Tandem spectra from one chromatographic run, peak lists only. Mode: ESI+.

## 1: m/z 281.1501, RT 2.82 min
++++ [> 70 %] at m/z 263.0835.
++ [10–30 %] at m/z 264.0656 237.1820 235.0362.
+ [≤ 10 %] at m/z 245.2032 219.0506 221.0405 253.0073 222.0907 236.1630.

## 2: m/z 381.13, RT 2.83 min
++++ [> 70 %] at m/z 363.0908.
++ [10–30 %] at m/z 364.2734 337.0322 335.0123.
+ [≤ 10 %] at m/z 345.0119 319.1760 336.0998 353.0699 321.2575 371.9626.

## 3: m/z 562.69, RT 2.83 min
++++ [> 70 %] at m/z 545.0660 544.1233.
++ [10–30 %] at m/z 518.1049 519.1485 526.1382 526.9211 517.0973 546.0267.
+ [≤ 10 %] at m/z 500.1480 482.1021.

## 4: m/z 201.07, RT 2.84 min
++++ [> 70 %] at m/z 185.9417.
++ [10–30 %] at m/z 182.9557 167.9642.
+ [≤ 10 %] at m/z 142.0647 155.0376 128.9116 110.9141 113.8894 173.0095 156.9749.

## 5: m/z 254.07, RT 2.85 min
++++ [> 70 %] at m/z 236.1183.
+++ [30–70 %] at m/z 235.1377.
++ [10–30 %] at m/z 179.9536 101.9159 87.9119 237.0145 161.9907 208.0660 194.0151 147.9063.

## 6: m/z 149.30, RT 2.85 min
++++ [> 70 %] at m/z 131.0021.
+++ [30–70 %] at m/z 106.8865 120.9848 105.0586.
++ [10–30 %] at m/z 140.0177 86.8851 93.0693 105.9939 92.0420.
+ [≤ 10 %] at m/z 112.9215.

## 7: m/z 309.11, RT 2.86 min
++++ [> 70 %] at m/z 291.0829.
+++ [30–70 %] at m/z 290.1425.
++ [10–30 %] at m/z 292.0934 263.0234 264.0822 265.0472.
+ [≤ 10 %] at m/z 273.0829 247.1538 246.1517 262.1071.

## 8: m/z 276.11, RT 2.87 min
++++ [> 70 %] at m/z 258.1007.
+++ [30–70 %] at m/z 229.9809.
++ [10–30 %] at m/z 232.0561 259.1164 216.1176 248.1905.
+ [≤ 10 %] at m/z 217.0401 266.8062 214.1275 231.0086.

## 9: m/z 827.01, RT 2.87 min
++++ [> 70 %] at m/z 809.0753 808.1310.
+++ [30–70 %] at m/z 389.1201.
++ [10–30 %] at m/z 783.2710 509.7854 782.1460 755.0935 809.7163 512.3274 563.2898.

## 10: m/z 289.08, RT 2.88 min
++++ [> 70 %] at m/z 213.0214.
+++ [30–70 %] at m/z 271.0905.
++ [10–30 %] at m/z 270.0676 272.0630.
+ [≤ 10 %] at m/z 245.0499 243.0480 244.1473 228.1371 253.0623 229.0256.

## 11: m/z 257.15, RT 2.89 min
++++ [> 70 %] at m/z 239.1118.
++ [10–30 %] at m/z 197.1774 240.0478 238.0522 211.1047.
+ [≤ 10 %] at m/z 221.0758 212.0839 194.0769 229.0381 179.0547.

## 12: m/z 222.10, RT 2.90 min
++++ [> 70 %] at m/z 204.0726 147.9797.
++ [10–30 %] at m/z 87.8925 129.9441 203.0871 180.0009 178.0288 194.0400 115.9771 176.0305.

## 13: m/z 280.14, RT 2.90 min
++++ [> 70 %] at m/z 164.0474.
+++ [30–70 %] at m/z 262.0776.
+ [≤ 10 %] at m/z 234.1649 236.0636 263.0886 220.0813 244.1066 261.1343 218.2115 252.1380.

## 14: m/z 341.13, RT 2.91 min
++++ [> 70 %] at m/z 323.1263.
++ [10–30 %] at m/z 213.1301 324.1191 305.1157 297.0456.
+ [≤ 10 %] at m/z 294.9901 279.0943 322.1187 281.0388 226.0902.

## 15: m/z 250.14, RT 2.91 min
++++ [> 70 %] at m/z 232.0497.
++ [10–30 %] at m/z 206.0420 204.0759 233.0519 201.0715.
+ [≤ 10 %] at m/z 222.1881 214.1479 188.0914 190.0345 190.9653.

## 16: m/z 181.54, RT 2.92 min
++++ [> 70 %] at m/z 164.0367 163.0171.
++ [10–30 %] at m/z 153.0195 139.8803 139.1037 154.0718 134.9950 135.9931 138.0211 125.0444.

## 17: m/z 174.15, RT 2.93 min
++++ [> 70 %] at m/z 156.0645 59.9192.
++ [10–30 %] at m/z 157.0213 142.1458 131.9877.
+ [≤ 10 %] at m/z 58.0017 130.0213 128.0997 115.0517 98.0597.

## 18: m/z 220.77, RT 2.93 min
++++ [> 70 %] at m/z 203.0509 202.0476.
++ [10–30 %] at m/z 203.9462 176.0878 192.1227 178.9498 175.0076 193.0410 178.0728 177.0347.

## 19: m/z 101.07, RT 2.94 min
++++ [> 70 %] at m/z 82.9931.
+++ [30–70 %] at m/z 84.1184.
++ [10–30 %] at m/z 72.9203.
+ [≤ 10 %] at m/z 72.0392 75.0456.

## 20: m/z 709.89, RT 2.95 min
++++ [> 70 %] at m/z 692.0444 691.1223.
+++ [30–70 %] at m/z 666.3229 665.2549.
++ [10–30 %] at m/z 664.3112 674.6985 629.1605 673.9281 683.8954 439.9936.

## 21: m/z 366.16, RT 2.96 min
++++ [> 70 %] at m/z 348.0669.
+++ [30–70 %] at m/z 349.0641.
++ [10–30 %] at m/z 322.1077 347.2300 320.1066 329.9895 321.0656.
+ [≤ 10 %] at m/z 304.1113 306.2156 331.0490.

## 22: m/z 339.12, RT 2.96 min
++++ [> 70 %] at m/z 321.1194.
++ [10–30 %] at m/z 322.0336 293.1033 295.1108 320.1041 303.1144.
+ [≤ 10 %] at m/z 294.1597 280.1184 279.0941 278.1071.

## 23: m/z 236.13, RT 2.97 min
++++ [> 70 %] at m/z 218.0694.
++ [10–30 %] at m/z 192.0790 219.1573 190.1898 176.0338.
+ [≤ 10 %] at m/z 208.0982 199.9560 120.9644 164.0300 194.0130.

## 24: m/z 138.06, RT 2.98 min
++++ [> 70 %] at m/z 96.0106 119.9035.
+++ [30–70 %] at m/z 111.0092 109.9648.
++ [10–30 %] at m/z 81.9668.
+ [≤ 10 %] at m/z 68.9228 70.0213 122.9722 99.0906 117.1424.

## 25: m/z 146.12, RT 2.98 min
++++ [> 70 %] at m/z 127.9859.
+++ [30–70 %] at m/z 85.8994 99.8913.
++ [10–30 %] at m/z 129.0435 117.9616 103.9370.
+ [≤ 10 %] at m/z 102.0024 102.8929 74.0443 126.0267.

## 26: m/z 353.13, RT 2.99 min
++++ [> 70 %] at m/z 335.1467.
++ [10–30 %] at m/z 336.0964 307.0972 308.1036 317.0642.
+ [≤ 10 %] at m/z 309.1103 334.0867 291.1831 293.0494 325.1185.

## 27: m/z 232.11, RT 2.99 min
++++ [> 70 %] at m/z 214.0185.
+++ [30–70 %] at m/z 196.0938.
++ [10–30 %] at m/z 223.2264 215.1234 199.9557 182.0335 186.0600 204.0904.
+ [≤ 10 %] at m/z 188.0896 187.0522.

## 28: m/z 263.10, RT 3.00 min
++++ [> 70 %] at m/z 245.0467.
+++ [30–70 %] at m/z 246.0651 244.0531 218.0826.
++ [10–30 %] at m/z 147.9161 219.0679 217.0069 204.0841 235.1845 202.1382.

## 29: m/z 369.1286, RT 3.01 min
++++ [> 70 %] at m/z 351.0615.
++ [10–30 %] at m/z 350.1154 352.0768 323.1131.
+ [≤ 10 %] at m/z 324.1613 325.1313 333.2184 308.1442 307.1540 306.1758.

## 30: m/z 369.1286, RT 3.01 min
++++ [> 70 %] at m/z 352.1038.
++ [10–30 %] at m/z 351.0874 353.0773 334.0435 323.9990.
+ [≤ 10 %] at m/z 326.1448 308.0940 310.1646 325.1533 335.0537.

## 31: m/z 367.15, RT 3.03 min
++++ [> 70 %] at m/z 349.0824.
+++ [30–70 %] at m/z 247.0858 350.0999.
++ [10–30 %] at m/z 229.1098 331.1757 348.1487 271.0425 321.0570 323.1397.
+ [≤ 10 %] at m/z 322.1313.

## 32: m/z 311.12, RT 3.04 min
++++ [> 70 %] at m/z 293.1166.
++ [10–30 %] at m/z 294.1835 267.0697 275.0809 265.1435 198.0232.
+ [≤ 10 %] at m/z 249.1062 283.1937 251.0719 247.0851.

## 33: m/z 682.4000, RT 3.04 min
++++ [> 70 %] at m/z 664.1514.
+++ [30–70 %] at m/z 665.0972 638.1679.
++ [10–30 %] at m/z 620.1755 618.2113 602.0659 628.2754 596.0025.
+ [≤ 10 %] at m/z 584.2072 672.8842.

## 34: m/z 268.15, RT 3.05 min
++++ [> 70 %] at m/z 250.0704.
++ [10–30 %] at m/z 208.1139 222.1061 232.0231 251.1245 224.1496.
+ [≤ 10 %] at m/z 194.0239 240.0890 206.1492 181.9319.

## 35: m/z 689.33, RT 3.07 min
++++ [> 70 %] at m/z 671.1389.
+++ [30–70 %] at m/z 672.2336 645.0972.
++ [10–30 %] at m/z 680.2489 546.0918 653.3773 559.2161 627.3562 564.2189 613.3181.

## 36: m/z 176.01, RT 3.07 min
++++ [> 70 %] at m/z 158.0149.
+++ [30–70 %] at m/z 129.9469 159.1684 144.0444.
++ [10–30 %] at m/z 148.0537 166.8447 153.0496 157.1248.
+ [≤ 10 %] at m/z 134.0640 132.1108.

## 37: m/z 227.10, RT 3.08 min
++++ [> 70 %] at m/z 209.0372.
++ [10–30 %] at m/z 210.0474 208.2231 180.9909 199.1841.
+ [≤ 10 %] at m/z 191.1703 183.0643 167.9862 167.0084 153.0085.

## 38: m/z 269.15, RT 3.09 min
++++ [> 70 %] at m/z 251.0643.
++ [10–30 %] at m/z 252.0273 223.1239 209.1005.
+ [≤ 10 %] at m/z 225.0312 241.0805 233.0087 227.1406 210.0275 207.1187.

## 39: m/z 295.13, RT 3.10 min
++++ [> 70 %] at m/z 277.0269.
++ [10–30 %] at m/z 278.0695 251.0751 276.0865 249.0609.
+ [≤ 10 %] at m/z 259.0755 233.0329 250.1431 235.0309 285.8567.

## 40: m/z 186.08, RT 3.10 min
++++ [> 70 %] at m/z 168.0567.
++ [10–30 %] at m/z 125.9854 143.9759 140.0022 169.1012.
+ [≤ 10 %] at m/z 158.0950 126.9975 141.8998 138.0466 109.9184.

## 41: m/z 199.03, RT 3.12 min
++++ [> 70 %] at m/z 181.0300.
+++ [30–70 %] at m/z 82.9642 96.9895 95.0865.
++ [10–30 %] at m/z 157.9645 81.0350 163.0206 120.9241 110.9364 180.1075.

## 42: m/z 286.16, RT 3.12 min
++++ [> 70 %] at m/z 268.0706 226.1083.
+++ [30–70 %] at m/z 212.0640.
++ [10–30 %] at m/z 269.0491 240.2451 242.0410 250.1276.
+ [≤ 10 %] at m/z 258.1502 224.0935 276.9380.

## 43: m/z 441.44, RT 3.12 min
++++ [> 70 %] at m/z 423.0802.
+++ [30–70 %] at m/z 424.1480.
++ [10–30 %] at m/z 405.0796 397.2352 395.0389.
+ [≤ 10 %] at m/z 406.2280 379.1169 382.0996 395.8226 398.1755.

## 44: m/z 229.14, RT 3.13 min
++++ [> 70 %] at m/z 211.0033.
++ [10–30 %] at m/z 146.9361 201.0936.
+ [≤ 10 %] at m/z 212.0479 183.1656 128.9714 210.1237 192.9764 187.0933 185.1091.

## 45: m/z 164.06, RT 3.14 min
++++ [> 70 %] at m/z 121.8776.
++ [10–30 %] at m/z 146.9283.
+ [≤ 10 %] at m/z 145.9388 104.9681.

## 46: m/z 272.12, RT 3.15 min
++++ [> 70 %] at m/z 254.1403.
+++ [30–70 %] at m/z 226.0386.
++ [10–30 %] at m/z 236.0533 255.0453 230.0506 212.0159.
+ [≤ 10 %] at m/z 227.9750 227.0175 194.0912 244.0278.

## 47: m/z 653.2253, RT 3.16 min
++++ [> 70 %] at m/z 635.1241.
++ [10–30 %] at m/z 643.6857 609.1039 636.2182 617.6865 591.2722.
+ [≤ 10 %] at m/z 573.1337 616.8202 608.2106 506.1682.

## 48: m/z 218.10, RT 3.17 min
++++ [> 70 %] at m/z 200.0111.
+++ [30–70 %] at m/z 167.9597 200.9386 186.0009.
++ [10–30 %] at m/z 173.9456 176.0113 172.0629 189.9868 138.0223 125.9355.

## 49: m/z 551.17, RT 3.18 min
++++ [> 70 %] at m/z 533.1390.
++ [10–30 %] at m/z 532.1071 534.0604 515.1705 507.1714.
+ [≤ 10 %] at m/z 489.2728 506.2251 498.2788 516.1931 520.3339.

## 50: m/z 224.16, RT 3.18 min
++++ [> 70 %] at m/z 206.0337.
++ [10–30 %] at m/z 178.0854 206.9985 164.0659 180.1308 150.0800.
+ [≤ 10 %] at m/z 164.8874 162.1376 182.0382 196.1856.

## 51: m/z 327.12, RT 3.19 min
++++ [> 70 %] at m/z 309.0357.
++ [10–30 %] at m/z 310.0234 327.1215 281.0691 283.0652.
+ [≤ 10 %] at m/z 291.0453 195.1090 308.1435 265.1154 292.0471.

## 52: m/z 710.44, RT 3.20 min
++++ [> 70 %] at m/z 692.1938.
+++ [30–70 %] at m/z 666.1472 534.2706 693.0999.
++ [10–30 %] at m/z 674.2900 702.2043 648.3044 688.3981 682.3572 656.2059.

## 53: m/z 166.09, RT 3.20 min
++++ [> 70 %] at m/z 119.8756.
++ [10–30 %] at m/z 149.0059.
+ [≤ 10 %] at m/z 123.8502 147.9833.

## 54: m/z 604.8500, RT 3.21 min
++++ [> 70 %] at m/z 586.2103 587.0897.
++ [10–30 %] at m/z 569.0976 560.1200 561.1278 595.4467 568.2234.
+ [≤ 10 %] at m/z 543.1133 588.1365 515.0345.

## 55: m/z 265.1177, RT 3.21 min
++++ [> 70 %] at m/z 247.1311.
++ [10–30 %] at m/z 221.0183 247.9631.
+ [≤ 10 %] at m/z 219.0085 179.0168 220.0137 203.0199 229.2634 205.0110 206.1415.

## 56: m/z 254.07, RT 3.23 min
++++ [> 70 %] at m/z 236.0668.
+++ [30–70 %] at m/z 235.1250.
++ [10–30 %] at m/z 179.9892 208.0560 194.0790 101.9208 209.9748 87.9599.
+ [≤ 10 %] at m/z 147.9911 237.1259.

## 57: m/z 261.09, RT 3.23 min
++++ [> 70 %] at m/z 243.9977.
+++ [30–70 %] at m/z 243.1190 171.9480 215.0023.
++ [10–30 %] at m/z 218.9723 216.9568 216.0154.
+ [≤ 10 %] at m/z 242.1938 233.1372 156.0340.

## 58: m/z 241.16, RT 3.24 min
++++ [> 70 %] at m/z 223.0704.
++ [10–30 %] at m/z 195.0424 209.1975 224.0340 181.0188 109.0182 197.1740 213.1155 196.0016.
+ [≤ 10 %] at m/z 107.9613.

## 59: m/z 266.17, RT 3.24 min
++++ [> 70 %] at m/z 248.1122.
++ [10–30 %] at m/z 222.0686 220.0731 249.0234.
+ [≤ 10 %] at m/z 206.2340 238.0908 230.0328 138.1541 204.1278 166.0910.

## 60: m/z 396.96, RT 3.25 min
++++ [> 70 %] at m/z 379.1071.
+++ [30–70 %] at m/z 378.1427 351.9828.
++ [10–30 %] at m/z 351.0085 380.1789 360.9464 353.1300.
+ [≤ 10 %] at m/z 335.1912 340.0157 333.9709.

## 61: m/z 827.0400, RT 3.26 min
++++ [> 70 %] at m/z 809.2032.
+++ [30–70 %] at m/z 808.2609 791.0048 782.1191.
++ [10–30 %] at m/z 681.2708 737.9347 783.4961 799.8928 650.9192 514.9606.

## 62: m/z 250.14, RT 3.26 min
++++ [> 70 %] at m/z 232.1094.
++ [10–30 %] at m/z 205.9846 232.9968.
+ [≤ 10 %] at m/z 169.1048 190.0598 204.0849 201.0257 204.9964 222.1429 214.0335.

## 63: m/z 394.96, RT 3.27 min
++++ [> 70 %] at m/z 377.0345.
+++ [30–70 %] at m/z 376.1899.
++ [10–30 %] at m/z 349.0483 350.0172 351.1039 359.1280 378.1464 348.1310.
+ [≤ 10 %] at m/z 358.1331 332.0907.

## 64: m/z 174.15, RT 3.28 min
++++ [> 70 %] at m/z 156.0656.
++ [10–30 %] at m/z 157.0574 58.8944 132.0438.
+ [≤ 10 %] at m/z 138.0585 113.9764 115.0166 133.0003 127.9687 142.0422.

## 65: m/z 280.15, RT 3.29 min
++++ [> 70 %] at m/z 262.0656.
++ [10–30 %] at m/z 234.1182 236.1270 263.0336 244.1135 218.1414 219.9915.
+ [≤ 10 %] at m/z 235.2253 216.0093 206.1158.

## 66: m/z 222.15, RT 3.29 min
++++ [> 70 %] at m/z 204.0462.
+++ [30–70 %] at m/z 147.9931.
++ [10–30 %] at m/z 176.0605 205.0221 178.1044 87.9542 129.9462 179.9677 207.1227.
+ [≤ 10 %] at m/z 162.0251.

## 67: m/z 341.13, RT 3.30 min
++++ [> 70 %] at m/z 323.0955.
++ [10–30 %] at m/z 324.0526 305.0317 295.1449 297.1807.
+ [≤ 10 %] at m/z 279.1376 322.1841 277.0106 306.1374 313.1350.

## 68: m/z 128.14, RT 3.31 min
++++ [> 70 %] at m/z 110.9644.
++ [10–30 %] at m/z 85.8908 101.0309 84.9916.
+ [≤ 10 %] at m/z 99.9624 109.9461 82.0119 59.9376.

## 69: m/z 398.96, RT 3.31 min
++++ [> 70 %] at m/z 381.0387.
+++ [30–70 %] at m/z 380.0920.
++ [10–30 %] at m/z 352.9656 353.9101 382.2296 363.0963 352.0898 355.1477 362.0990.
+ [≤ 10 %] at m/z 259.9493.

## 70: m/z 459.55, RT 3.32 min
++++ [> 70 %] at m/z 441.1230 442.0388.
++ [10–30 %] at m/z 423.0976 424.0273 443.0025 414.1241.
+ [≤ 10 %] at m/z 413.0882 398.1039 397.0406 416.2656.

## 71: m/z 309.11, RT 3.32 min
++++ [> 70 %] at m/z 291.1095.
++ [10–30 %] at m/z 290.1299 292.0170 273.0699 265.1117 263.1143.
+ [≤ 10 %] at m/z 264.0973 249.0997 247.1348 248.0194.

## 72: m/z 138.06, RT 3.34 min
++++ [> 70 %] at m/z 121.0100 95.9238 119.9627.
+++ [30–70 %] at m/z 110.9275 109.9271 96.9926.
++ [10–30 %] at m/z 95.0005 108.9291.
+ [≤ 10 %] at m/z 83.0900 68.9863.

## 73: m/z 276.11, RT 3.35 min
++++ [> 70 %] at m/z 258.0832.
++ [10–30 %] at m/z 230.0304 232.1028 259.0532 216.0506 248.2315 143.9146.
+ [≤ 10 %] at m/z 230.8399 204.0723 215.1871.

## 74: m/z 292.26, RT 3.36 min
++++ [> 70 %] at m/z 128.0581 128.9854.
+++ [30–70 %] at m/z 274.0645.
++ [10–30 %] at m/z 275.1379.
+ [≤ 10 %] at m/z 248.0562 264.1255 246.0342 232.0468 255.9752 230.0967.

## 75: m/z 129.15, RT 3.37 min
++++ [> 70 %] at m/z 82.8892.
+++ [30–70 %] at m/z 83.9087.
++ [10–30 %] at m/z 111.0077 111.9237 87.9148 85.9307.
+ [≤ 10 %] at m/z 96.9533 99.0607.

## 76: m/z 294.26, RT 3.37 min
++++ [> 70 %] at m/z 128.0032 276.1504 129.0304.
+++ [30–70 %] at m/z 277.0149.
++ [10–30 %] at m/z 250.0511 258.0815.
+ [≤ 10 %] at m/z 247.9953 201.0506 249.1115 232.1439.

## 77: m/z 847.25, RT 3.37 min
++++ [> 70 %] at m/z 828.9760.
++ [10–30 %] at m/z 830.2383 431.3136 810.9178 794.1516 802.8692 766.8585 487.4900 549.1382 413.2299.

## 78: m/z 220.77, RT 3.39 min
++++ [> 70 %] at m/z 203.0004 202.0570.
++ [10–30 %] at m/z 175.0187 178.0689 177.0472 176.0045 204.0628 192.0902 193.0365 179.1169.

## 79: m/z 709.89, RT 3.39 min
++++ [> 70 %] at m/z 691.9665.
+++ [30–70 %] at m/z 691.1063.
++ [10–30 %] at m/z 666.1810 673.2452 665.2234 693.3102 369.2489 398.0967.
+ [≤ 10 %] at m/z 460.8157 647.3222.

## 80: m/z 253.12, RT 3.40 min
++++ [> 70 %] at m/z 235.0723.
+++ [30–70 %] at m/z 207.1422.
++ [10–30 %] at m/z 236.0572 234.1247 209.2414.
+ [≤ 10 %] at m/z 197.0293 217.1889 193.0782 224.9981 192.0422.

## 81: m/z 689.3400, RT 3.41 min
++++ [> 70 %] at m/z 670.9533.
+++ [30–70 %] at m/z 672.2124 671.5131.
++ [10–30 %] at m/z 629.3195 645.2228 627.1454 652.7894 653.9105 646.1920 415.8914.

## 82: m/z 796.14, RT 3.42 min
++++ [> 70 %] at m/z 777.6039.
+++ [30–70 %] at m/z 778.2201 751.5115.
++ [10–30 %] at m/z 620.4600 732.2050 715.9776 658.0103 778.7211 742.3928 519.4908.

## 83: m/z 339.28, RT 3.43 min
++++ [> 70 %] at m/z 321.0558.
+++ [30–70 %] at m/z 321.9850.
++ [10–30 %] at m/z 295.1131 293.0381 276.9866.
+ [≤ 10 %] at m/z 303.2171 294.1749 274.9519 311.0968 259.2188.

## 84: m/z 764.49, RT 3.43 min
++++ [> 70 %] at m/z 745.9832.
++ [10–30 %] at m/z 746.9333 618.2218 426.2079 720.4441 675.9515 702.2105 511.4298 728.1242 736.9821.

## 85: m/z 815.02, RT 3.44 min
++++ [> 70 %] at m/z 796.3416.
+++ [30–70 %] at m/z 770.2316.
++ [10–30 %] at m/z 492.3868 752.9490 771.0306 778.1641 797.5317 514.9182 779.2310 653.3206.

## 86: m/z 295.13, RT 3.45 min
++++ [> 70 %] at m/z 277.0866.
+++ [30–70 %] at m/z 129.0233.
++ [10–30 %] at m/z 128.0131 251.0675 276.0916 278.0863 248.9996.
+ [≤ 10 %] at m/z 232.9775 250.1349 259.1884.

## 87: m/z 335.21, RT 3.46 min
++++ [> 70 %] at m/z 317.0711.
++ [10–30 %] at m/z 128.1042 318.1334 291.1059 272.9475 290.0645.
+ [≤ 10 %] at m/z 289.0378 299.0522 307.1117 292.1477.

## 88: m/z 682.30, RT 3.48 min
++++ [> 70 %] at m/z 664.0414.
+++ [30–70 %] at m/z 665.1556.
++ [10–30 %] at m/z 647.1013 637.4319 639.4202 646.1307 638.2260.
+ [≤ 10 %] at m/z 651.8532 620.1424 406.2607.

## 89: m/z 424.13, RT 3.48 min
++++ [> 70 %] at m/z 406.1090.
++ [10–30 %] at m/z 407.0346 380.1805 388.1562 378.1269 405.1727.
+ [≤ 10 %] at m/z 362.1543 389.1156 396.2725 364.0648.

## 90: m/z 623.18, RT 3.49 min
++++ [> 70 %] at m/z 605.0985.
++ [10–30 %] at m/z 586.9630 579.1639 606.1649 604.2504 588.0588.
+ [≤ 10 %] at m/z 577.2659 561.1886 580.1707 570.1886.

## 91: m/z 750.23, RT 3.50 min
++++ [> 70 %] at m/z 732.1603.
+++ [30–70 %] at m/z 714.1162 706.0836 672.2324.
++ [10–30 %] at m/z 733.1548 688.0654 709.9354 720.1825 687.1208 363.0551.

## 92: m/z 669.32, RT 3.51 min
++++ [> 70 %] at m/z 651.0844.
++ [10–30 %] at m/z 625.1343 633.0225 652.3810.
+ [≤ 10 %] at m/z 589.2051 650.1565 492.9102 594.1602 481.4057 583.2804.

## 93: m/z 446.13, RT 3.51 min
++++ [> 70 %] at m/z 428.1044.
+++ [30–70 %] at m/z 428.9903 427.1221.
++ [10–30 %] at m/z 410.9739 402.1507 410.0928 401.3189.
+ [≤ 10 %] at m/z 364.1720 384.1630 383.1998.

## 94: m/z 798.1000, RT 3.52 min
++++ [> 70 %] at m/z 780.1930.
+++ [30–70 %] at m/z 779.5195.
++ [10–30 %] at m/z 763.1790 602.5142 754.3932 736.2142 771.3875 774.9294 721.3973 777.0603.

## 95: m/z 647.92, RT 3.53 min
++++ [> 70 %] at m/z 630.1586 629.0566.
+++ [30–70 %] at m/z 611.1073.
++ [10–30 %] at m/z 603.2139 612.0622 602.1895 604.2798 613.0028 567.3876 585.0606.

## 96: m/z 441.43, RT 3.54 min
++++ [> 70 %] at m/z 423.0880.
+++ [30–70 %] at m/z 424.0613.
++ [10–30 %] at m/z 395.0782 397.0304 405.0692.
+ [≤ 10 %] at m/z 406.1264 379.0793 398.1920 381.0754 380.2205.

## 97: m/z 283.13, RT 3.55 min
++++ [> 70 %] at m/z 265.0670.
++ [10–30 %] at m/z 266.0946 247.0489 236.9889 239.0686.
+ [≤ 10 %] at m/z 255.1176 223.1522 264.1812 224.2616 238.1414.

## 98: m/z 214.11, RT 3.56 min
++++ [> 70 %] at m/z 168.0530.
+++ [30–70 %] at m/z 195.9676.
++ [10–30 %] at m/z 121.9845 154.0213 149.9487.
+ [≤ 10 %] at m/z 186.0399 197.0463 157.9961 177.9843 125.9487.

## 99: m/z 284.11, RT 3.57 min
++++ [> 70 %] at m/z 266.0381.
+++ [30–70 %] at m/z 238.0868.
++ [10–30 %] at m/z 224.1430 284.1118 248.0202 267.0419 265.2293.
+ [≤ 10 %] at m/z 222.1089 239.0801 240.0288.

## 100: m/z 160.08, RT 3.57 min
++++ [> 70 %] at m/z 141.9978.
++ [10–30 %] at m/z 114.0814 128.0199 132.0428.
+ [≤ 10 %] at m/z 117.9955 143.1185 99.9805 124.0340 98.1160 118.9326.

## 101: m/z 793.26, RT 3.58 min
++++ [> 70 %] at m/z 775.1681.
+++ [30–70 %] at m/z 749.1931.
++ [10–30 %] at m/z 408.0105 757.5898 316.8817 646.4211 714.1094 606.8550 381.2488 738.6572.

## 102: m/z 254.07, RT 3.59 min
++++ [> 70 %] at m/z 236.0765.
+++ [30–70 %] at m/z 101.9332 235.1079 179.9596.
++ [10–30 %] at m/z 161.9601 87.9437 147.9706 208.0862 129.9910 209.9716.

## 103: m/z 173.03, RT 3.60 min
++++ [> 70 %] at m/z 131.9223.
+++ [30–70 %] at m/z 154.9616 173.0274 130.0525.
++ [10–30 %] at m/z 116.0925 155.9137.
+ [≤ 10 %] at m/z 131.0602 145.0204 126.9519 113.0316.

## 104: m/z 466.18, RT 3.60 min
++++ [> 70 %] at m/z 448.1078.
++ [10–30 %] at m/z 447.1958 449.1709 422.2183 430.0347 430.9790 420.1066.
+ [≤ 10 %] at m/z 420.9870 405.2361 438.2088.

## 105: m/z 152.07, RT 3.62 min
++++ [> 70 %] at m/z 109.9634.
+++ [30–70 %] at m/z 133.9539 124.0590 82.8861.
++ [10–30 %] at m/z 134.9583 110.9664 109.0960 125.0630.
+ [≤ 10 %] at m/z 111.9845 90.0661.

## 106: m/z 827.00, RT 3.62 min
++++ [> 70 %] at m/z 809.1399.
+++ [30–70 %] at m/z 807.9943.
++ [10–30 %] at m/z 772.8811 759.0799 658.1082 791.0944 783.3164 796.3776 808.5724 444.1033.

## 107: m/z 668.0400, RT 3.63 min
++++ [> 70 %] at m/z 650.1200 649.1228.
+++ [30–70 %] at m/z 624.1310.
++ [10–30 %] at m/z 632.2045 651.2012 605.8612 623.3033 631.4249.
+ [≤ 10 %] at m/z 550.8495 621.1440.

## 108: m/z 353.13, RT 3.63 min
++++ [> 70 %] at m/z 335.0586.
++ [10–30 %] at m/z 336.0821 334.1198 317.0876 307.1316 309.1779.
+ [≤ 10 %] at m/z 308.1461 291.0743 293.0009 291.9780.

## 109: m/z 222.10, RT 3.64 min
++++ [> 70 %] at m/z 148.0048.
+++ [30–70 %] at m/z 204.0492.
++ [10–30 %] at m/z 87.9377 129.9229 179.9569.
+ [≤ 10 %] at m/z 176.0101 115.9668 101.9173 162.0207 194.1386.

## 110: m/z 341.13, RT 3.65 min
++++ [> 70 %] at m/z 323.0472.
++ [10–30 %] at m/z 324.0731 295.0255 322.1528 297.1163.
+ [≤ 10 %] at m/z 305.0030 279.0745 296.0932 312.9919 281.1870.

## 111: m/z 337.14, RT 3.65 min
++++ [> 70 %] at m/z 319.0634.
++ [10–30 %] at m/z 320.0455 301.1308 291.0839 128.0237.
+ [≤ 10 %] at m/z 293.0884 275.0692 301.9654 273.1145 276.2116.

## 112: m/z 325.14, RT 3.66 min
++++ [> 70 %] at m/z 307.0559 268.0988.
+++ [30–70 %] at m/z 269.1537.
++ [10–30 %] at m/z 308.0252 279.2131 281.1448.
+ [≤ 10 %] at m/z 325.1440 288.9820 297.1410 263.1649.

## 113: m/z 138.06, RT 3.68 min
++++ [> 70 %] at m/z 95.9401.
+++ [30–70 %] at m/z 120.9670 119.9607 109.8936.
++ [10–30 %] at m/z 96.9669.
+ [≤ 10 %] at m/z 114.9681 95.0713 81.9950 111.1252 68.9649.

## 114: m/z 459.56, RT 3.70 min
++++ [> 70 %] at m/z 441.0280 442.0541.
++ [10–30 %] at m/z 415.2040 423.1689 424.0856 416.1252 398.2119.
+ [≤ 10 %] at m/z 443.1255 424.8826 414.2607.

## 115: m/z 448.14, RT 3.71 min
++++ [> 70 %] at m/z 430.1113.
+++ [30–70 %] at m/z 431.1045 429.1926.
++ [10–30 %] at m/z 412.9964 404.1259 412.0879 403.1064 402.1521.
+ [≤ 10 %] at m/z 385.2426 405.0482.

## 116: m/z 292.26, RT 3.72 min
++++ [> 70 %] at m/z 128.0334 129.0044.
+++ [30–70 %] at m/z 274.1115 275.0492.
++ [10–30 %] at m/z 248.0410 246.1408 256.0320.
+ [≤ 10 %] at m/z 231.9824 231.1594 247.0498.

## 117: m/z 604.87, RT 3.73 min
++++ [> 70 %] at m/z 586.1248 587.1104.
++ [10–30 %] at m/z 588.1009 560.1723 561.2910 569.0208 559.2320 568.1829 542.2401.
+ [≤ 10 %] at m/z 595.3698.

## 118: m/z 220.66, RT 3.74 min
++++ [> 70 %] at m/z 175.0602 203.0522.
+++ [30–70 %] at m/z 202.0538.
++ [10–30 %] at m/z 175.9276 177.0149 178.0445 192.1226 204.0206 174.1474 193.0743.

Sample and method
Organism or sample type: Spheciospongia vesparium
Mass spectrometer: 7T LTQ FT Ultra, Thermo Fisher Scientific
Setting: near-shore hard bottom reef
Treatment: exhalent seawater
Material: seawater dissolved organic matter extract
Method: reverse phase LC, positive ESI, FT-ICR
Project: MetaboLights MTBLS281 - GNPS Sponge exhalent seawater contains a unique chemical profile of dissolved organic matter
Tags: Coral reef sea water
Repository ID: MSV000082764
